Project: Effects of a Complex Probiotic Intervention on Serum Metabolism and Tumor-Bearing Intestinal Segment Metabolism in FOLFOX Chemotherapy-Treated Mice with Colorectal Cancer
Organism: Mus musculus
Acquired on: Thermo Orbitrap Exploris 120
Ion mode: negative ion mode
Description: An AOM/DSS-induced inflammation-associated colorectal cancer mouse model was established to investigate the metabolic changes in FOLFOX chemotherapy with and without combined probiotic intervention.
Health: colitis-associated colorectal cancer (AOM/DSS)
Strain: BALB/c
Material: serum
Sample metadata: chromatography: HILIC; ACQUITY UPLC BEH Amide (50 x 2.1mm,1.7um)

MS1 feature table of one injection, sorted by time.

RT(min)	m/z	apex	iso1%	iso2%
1.35	1147.265	9.9e4	-	-
1.36	1016.677	4.4e5	-	-
1.36	1049.349	3.8e5	-	-
1.36	933.753	1.4e5	-	-
1.36	694.997	1.0e5	-	-
1.36	607.657	1.0e5	-	-
1.37	944.757	3.4e5	-	-
1.37	1064.264	1.9e5	88	-
1.37	979.676	1.6e5	-	-
1.37	1160.513	1.4e5	-	-
1.38	943.759	2.7e5	-	-
1.38	1079.512	2.4e5	-	-
1.38	1172.766	1.9e5	86	-
1.38	729.001	1.7e5	-	-
1.38	1012.507	1.2e5	-	-
1.38	363.207	7.2e4	-	-
1.39	87.972	4.4e5	-	-
1.39	1034.344	3.5e5	-	-
1.39	730.999	2.6e5	-	-
1.39	893.003	1.2e5	-	-
1.39	1009.266	1.1e5	-	-
1.39	407.200	7.7e4	-	-
1.40	1065.761	1.9e5	-	-
1.40	1020.006	1.5e5	-	-
1.40	1076.015	1.5e5	-	-
1.40	1092.760	1.0e5	-	-
1.40	1033.344	1.0e5	-	-
1.40	1187.015	9.6e4	-	-
1.40	182.949	7.9e4	-	-
1.42	1077.016	2.5e5	-	-
1.42	916.509	2.1e5	-	-
1.42	1144.767	1.6e5	-	-
1.42	809.535	1.2e5	-	-
1.42	1011.511	1.1e5	-	-
1.42	127.943	8.3e4	-	-
1.43	917.507	2.7e5	-	-
1.43	123.949	2.2e5	-	-
1.43	1080.510	1.7e5	-	-
1.43	889.509	1.3e5	-	-
1.43	839.254	1.1e5	-	-
1.44	945.007	9.7e5	-	-
1.44	1014.680	4.2e5	-	-
1.44	731.498	2.4e5	70	-
1.44	983.338	2.3e5	-	-
1.44	919.006	2.2e5	95	-
1.44	891.505	2.1e5	104	-
1.44	783.503	1.8e5	-	-
1.44	981.007	1.7e5	-	-
1.44	1050.515	1.6e5	-	-
1.44	163.039	1.2e5	-	-
1.44	818.339	1.2e5	-	-
1.44	339.209	9.7e4	-	-
1.45	839.581	1.4e6	52	-
1.45	943.010	6.5e5	-	-
1.45	837.565	4.1e5	-	-
1.45	1031.681	2.5e5	-	-
1.45	1171.269	2.4e5	-	-
1.45	1092.265	1.5e5	-	-
1.45	1174.266	1.5e5	-	-
1.45	804.666	1.3e5	-	-
1.45	1024.014	1.3e5	-	-
1.45	1078.761	1.3e5	-	-
1.45	313.237	1.2e5	-	-
1.45	1156.522	1.0e5	-	-
1.45	1062.765	9.7e4	-	-
1.46	229.047	1.1e6	9	32
1.46	89.969	3.1e5	-	-
1.46	930.260	2.5e5	-	-
1.46	941.512	2.2e5	-	-
1.46	782.504	1.7e5	-	-
1.46	1011.012	1.5e5	-	-
1.46	915.512	1.5e5	-	-
1.46	1146.265	1.5e5	-	-
1.46	496.295	1.2e5	-	-
1.46	786.498	1.1e5	-	-
1.46	1187.516	8.5e4	-	-
1.47	944.508	8.6e5	-	-
1.47	1012.759	2.3e5	66	-
1.47	876.002	2.2e5	-	-
1.47	1063.764	1.9e5	-	-
1.47	1090.765	1.6e5	101	-
1.47	659.054	1.3e5	-	-
1.47	834.509	9.4e4	-	-
1.48	70.946	5.0e5	-	-
1.48	837.504	4.4e5	-	-
1.48	1033.013	3.4e5	43	-
1.48	945.256	2.8e5	-	-
1.48	126.987	2.6e5	-	-
1.48	1010.263	2.6e5	-	-
1.48	1158.517	2.2e5	-	-
1.48	1031.016	2.1e5	-	-
1.48	838.567	2.1e5	-	-
1.48	931.006	2.1e5	55	53
1.48	867.610	2.0e5	79	-
1.48	1170.270	1.7e5	-	-
1.48	1106.514	1.7e5	-	-
1.48	1050.347	1.5e5	-	-
1.48	1119.262	1.3e5	-	-
1.48	1013.010	1.2e5	-	-
1.48	1184.020	1.1e5	-	-
1.49	1052.012	8.0e5	-	-
1.49	1018.008	3.7e5	-	-
1.49	836.505	3.6e5	-	-
1.49	931.756	3.6e5	63	-
1.49	1033.678	3.4e5	-	-
1.49	930.759	2.8e5	-	-
1.49	1032.347	2.8e5	-	-
1.49	1018.674	2.7e5	-	-
1.49	1066.261	2.4e5	-	-
1.49	904.256	2.2e5	104	-
1.49	933.255	2.2e5	-	-
1.49	1172.267	2.1e5	86	-
1.49	876.668	1.5e5	-	-
1.49	1157.019	1.5e5	-	-
1.49	941.013	1.5e5	-	-
1.49	1081.010	1.4e5	-	-
1.49	1108.010	1.2e5	-	-
1.49	1080.259	1.1e5	-	-
1.49	294.178	9.8e4	-	-
1.50	1052.678	6.1e5	-	-
1.50	980.676	5.3e5	-	-
1.50	982.007	3.9e5	-	-
1.50	978.679	3.9e5	-	-
1.50	1079.013	2.8e5	-	-
1.50	926.342	2.6e5	-	-
1.50	1091.267	2.3e5	72	-
1.50	1104.016	2.3e5	93	-
1.50	929.261	2.1e5	109	-
1.50	1049.017	1.9e5	63	-
1.50	1145.765	1.8e5	-	-
1.50	890.008	1.7e5	108	-
1.50	920.004	1.5e5	80	-
1.50	971.509	1.0e5	-	-
1.51	158.033	1.1e6	-	-
1.51	944.009	1.0e6	-	-
1.51	140.009	7.8e5	-	-
1.51	945.506	7.2e5	75	-
1.51	1053.343	5.4e5	-	-
1.51	1016.011	5.1e5	-	-
1.51	1054.675	2.8e5	-	-
1.51	1077.515	2.3e5	125	-
1.51	678.328	1.9e5	-	-
1.51	1158.018	1.8e5	99	-
1.51	220.031	1.8e5	-	-
1.51	1005.685	1.7e5	-	-
1.51	94.980	1.6e5	-	-
1.51	1015.678	1.6e5	-	-
1.51	1076.516	1.6e5	-	-
1.51	1078.263	1.5e5	-	-
1.51	1185.018	1.5e5	106	-
1.51	731.331	1.3e5	-	-
1.51	1102.519	1.2e5	-	-
1.51	1065.013	1.2e5	-	-
1.51	1183.521	1.1e5	-	-
1.51	873.664	1.0e5	-	-
1.51	899.554	9.8e4	-	-
1.51	1142.770	9.8e4	120	-
1.51	93.511	8.6e4	-	-
1.53	300.038	6.4e5	-	-
1.53	1015.345	4.8e5	-	-
1.53	1035.010	3.1e5	-	-
1.53	1048.684	2.8e5	-	-
1.53	1105.515	2.1e5	-	-
1.53	1056.006	1.8e5	-	-
1.53	905.754	1.7e5	89	-
1.53	800.005	1.6e5	-	-
1.53	982.338	1.5e5	-	-
1.53	933.753	1.5e5	-	-
1.53	869.620	1.5e5	-	-
1.53	836.751	1.4e5	113	-
1.53	961.676	1.3e5	-	-
1.53	108.919	1.2e5	-	-
1.53	1171.516	9.6e4	162	-
1.54	942.511	5.5e5	-	-
1.54	1017.342	4.1e5	-	-
1.54	1053.508	1.7e5	-	-
1.54	1186.516	1.4e5	116	-
1.54	1132.016	1.3e5	-	-
1.54	827.582	1.3e5	-	-
1.54	1081.508	1.2e5	-	-
1.55	943.509	7.0e5	-	-
1.55	1051.346	5.9e5	-	-
1.55	947.004	5.0e5	-	-
1.55	1014.013	3.8e5	-	-
1.55	1078.513	2.8e5	-	-
1.55	918.007	2.8e5	-	-
1.55	785.499	1.8e5	-	-
1.55	1103.518	1.7e5	-	-
1.55	1169.771	1.6e5	-	-
1.55	892.504	1.5e5	-	-
1.55	1009.264	1.3e5	142	-
1.55	1078.764	1.1e5	-	-
1.56	1013.347	2.6e5	-	-
1.56	1106.014	2.4e5	-	-
1.56	1012.014	2.4e5	-	-
1.56	797.647	2.0e5	-	-
1.56	835.507	2.0e5	-	-
1.56	1159.515	1.6e5	-	-
1.56	861.658	1.4e5	-	-
1.56	839.254	1.2e5	-	-
1.56	1156.020	1.2e5	-	-
1.56	1093.270	1.2e5	-	-
1.56	820.335	1.2e5	-	-
1.56	1092.015	1.1e5	-	-
1.57	1171.768	2.4e5	-	-
1.57	305.053	2.3e5	-	-
1.57	1010.761	2.1e5	127	-
1.57	903.258	1.8e5	-	-
1.57	94.294	1.7e5	-	-
1.57	1157.519	1.3e5	-	-
1.57	1014.256	1.3e5	-	-
1.57	106.922	1.3e5	-	-
1.57	692.001	1.3e5	-	-
1.57	1023.512	1.2e5	-	-
1.57	1094.012	1.0e5	-	-
1.57	1090.265	9.1e4	-	-
1.58	94.183	3.6e5	-	-
1.58	931.258	3.1e5	89	-
1.58	1011.759	2.8e5	85	-
1.58	836.631	2.4e5	51	-
1.58	977.347	2.2e5	-	-
1.58	905.255	2.0e5	142	-
1.58	1012.685	1.9e5	-	-
1.58	923.574	1.7e5	-	-
1.58	870.676	1.7e5	-	-
1.58	906.604	1.7e5	-	-
1.58	916.010	1.6e5	-	-
1.58	93.959	1.6e5	-	-
1.58	1184.519	1.4e5	-	-
1.58	1132.514	1.3e5	72	-
1.58	903.588	1.2e5	-	-
1.58	339.209	1.1e5	-	-
1.58	908.604	1.1e5	-	-
1.59	833.628	1.3e6	53	-
1.59	946.006	7.8e5	-	-
1.59	838.502	4.7e5	-	-
1.59	1054.009	4.7e5	-	-
1.59	948.003	3.1e5	-	-
1.59	1105.015	2.9e5	-	-
1.59	1064.762	1.9e5	-	-
1.59	1063.267	1.5e5	-	-
1.59	838.253	1.4e5	-	-
1.59	1019.006	1.3e5	-	-
1.59	330.480	1.2e5	-	-
1.59	798.654	1.2e5	-	-
1.59	922.575	1.1e5	-	-
1.59	934.251	9.7e4	-	-
1.60	739.551	8.9e5	40	-
1.60	784.501	2.1e5	-	-
1.60	1052.512	1.9e5	-	-
1.60	729.334	1.1e5	-	-
1.60	947.338	1.1e5	-	-
1.60	765.336	1.1e5	-	-
1.61	918.505	2.5e5	-	-
1.61	871.685	1.6e5	-	-
1.61	587.327	1.0e5	-	-
1.61	832.615	9.9e4	-	-
1.61	294.178	8.8e4	-	-
1.63	943.260	2.3e5	-	-
1.63	1013.258	1.7e5	-	-
1.63	836.339	8.3e4	-	-
1.64	317.224	2.4e5	-	-
1.64	1035.676	2.3e5	-	-
1.65	946.752	2.2e5	-	-
1.65	125.946	2.1e5	-	-
1.65	622.662	8.9e4	-	-
1.66	947.503	3.7e5	-	-
1.67	222.025	1.1e6	-	-
1.67	785.000	5.2e5	-	-
1.67	319.239	1.6e5	-	-
1.67	291.208	1.6e5	-	-
1.67	657.996	1.3e5	-	-
1.68	221.029	1.2e6	-	-
1.68	81.947	7.6e5	-	-
1.68	71.014	6.9e5	-	-
1.68	117.055	6.8e5	-	-
1.68	946.255	3.9e5	-	-
1.68	351.216	3.1e5	-	-
1.68	82.059	3.1e5	-	-
1.68	315.208	2.8e5	-	-
1.68	105.019	2.3e5	-	-
1.68	946.672	1.9e5	-	-
1.69	128.035	1.7e6	6	-
1.69	110.898	1.5e6	-	-
1.69	258.991	1.3e6	-	-
1.69	655.423	1.2e6	45	-
1.69	817.597	1.1e6	56	-
1.69	361.201	1.1e6	-	-
1.69	303.011	8.6e5	-	-
1.69	579.388	8.6e5	-	-
1.69	273.170	8.1e5	-	-
1.69	823.625	7.2e5	-	-
1.69	851.648	6.9e5	-	-
1.69	144.045	5.8e5	-	-
1.69	96.922	5.7e5	-	-
1.69	186.076	5.2e5	-	-
1.69	443.255	3.7e5	-	-
1.69	163.840	3.7e5	-	-
1.69	137.986	2.8e5	-	-
1.69	149.045	2.8e5	-	-
1.69	116.035	2.6e5	-	-
1.69	197.021	2.3e5	-	-
1.69	112.895	2.3e5	-	-
1.70	883.528	1.4e6	47	-
1.70	779.580	1.2e6	53	41
1.70	761.536	1.1e6	-	-
1.70	136.891	1.1e6	-	-
1.70	228.042	9.1e5	-	-
1.70	119.946	8.7e5	-	-
1.70	215.032	8.5e5	-	-
1.70	789.566	8.3e5	-	-
1.70	790.568	7.6e5	-	-
1.70	332.075	7.6e5	-	-
1.70	835.631	7.6e5	-	-
1.70	296.099	7.0e5	-	-
1.70	777.565	6.7e5	64	-
1.70	230.024	6.3e5	-	-
1.70	157.061	6.0e5	-	-
1.70	85.063	5.8e5	-	-
1.70	165.019	5.7e5	-	-
1.70	191.019	5.6e5	-	-
1.70	805.603	5.3e5	-	-
1.70	807.613	5.3e5	51	-
1.70	820.555	5.3e5	-	-
1.70	749.533	5.2e5	-	-
1.70	947.574	5.2e5	-	-
1.70	231.027	4.6e5	-	-
1.70	119.034	4.4e5	-	-
1.70	809.452	4.1e5	-	-
1.70	74.024	4.1e5	-	-
1.70	794.534	3.9e5	-	-
1.70	896.584	3.6e5	-	-
1.70	686.529	3.3e5	-	-
1.70	921.573	3.3e5	-	-
1.70	164.839	3.1e5	-	-
1.70	831.612	3.1e5	-	-
1.70	739.463	3.0e5	-	-
1.70	154.947	2.9e5	-	-
1.70	217.029	2.8e5	-	-
1.70	85.175	2.7e5	-	-
1.70	193.038	2.7e5	-	-
1.70	852.539	2.6e5	-	-
1.70	907.600	2.6e5	-	-
1.70	855.500	2.5e5	-	-
1.70	822.561	2.5e5	-	-
1.70	125.899	2.4e5	-	-
1.70	145.050	2.3e5	-	-
1.70	885.397	2.3e5	-	-
1.70	229.011	2.1e5	-	-
1.70	271.154	1.9e5	-	-
1.70	716.580	1.9e5	-	-
1.70	183.005	1.8e5	-	-
1.70	398.103	1.6e5	-	-
1.71	283.190	1.7e6	17	-
1.71	82.170	1.6e6	-	-
1.71	617.270	9.7e5	37	-
1.71	227.043	8.1e5	-	-
1.71	311.222	7.9e5	24	-
1.71	298.069	7.3e5	-	-
1.71	823.520	7.2e5	57	67
1.71	82.282	6.9e5	-	-
1.71	81.724	6.1e5	-	-
1.71	874.664	5.9e5	40	-
1.71	871.422	5.7e5	40	41
1.71	839.494	5.6e5	57	76
1.71	84.951	5.4e5	-	-
1.71	586.363	4.8e5	36	38
1.71	869.423	4.5e5	-	-
1.71	122.975	4.4e5	-	-
1.71	883.612	4.0e5	-	-
1.71	226.056	3.6e5	-	-
1.71	887.395	3.1e5	-	-
1.71	82.172	3.0e5	-	-
1.71	121.943	2.9e5	-	-
1.71	855.451	2.7e5	-	-
1.71	847.435	2.7e5	-	-
1.71	853.451	2.5e5	-	-
1.71	593.272	2.5e5	-	-
1.71	229.040	2.4e5	-	-
1.71	251.095	2.4e5	-	-
1.71	183.102	2.2e5	-	-
1.71	870.676	2.2e5	-	-
1.71	843.657	2.0e5	-	-
1.71	872.643	1.8e5	-	-
1.71	803.628	1.7e5	-	-
1.71	184.385	1.7e5	-	-
1.71	520.375	1.6e5	-	-
1.71	118.992	1.4e5	-	-
1.71	82.393	1.4e5	-	-
1.72	163.060	1.5e6	-	-
1.72	285.206	1.5e6	17	-
1.72	787.594	1.4e6	53	-
1.72	822.509	6.4e5	-	-
1.72	793.479	5.2e5	43	-
1.72	279.134	5.0e5	-	-
1.72	838.482	5.0e5	-	-
1.72	75.008	4.9e5	-	-
1.72	240.035	4.2e5	-	-
1.72	116.972	3.8e5	-	-
1.72	80.391	3.5e5	-	-
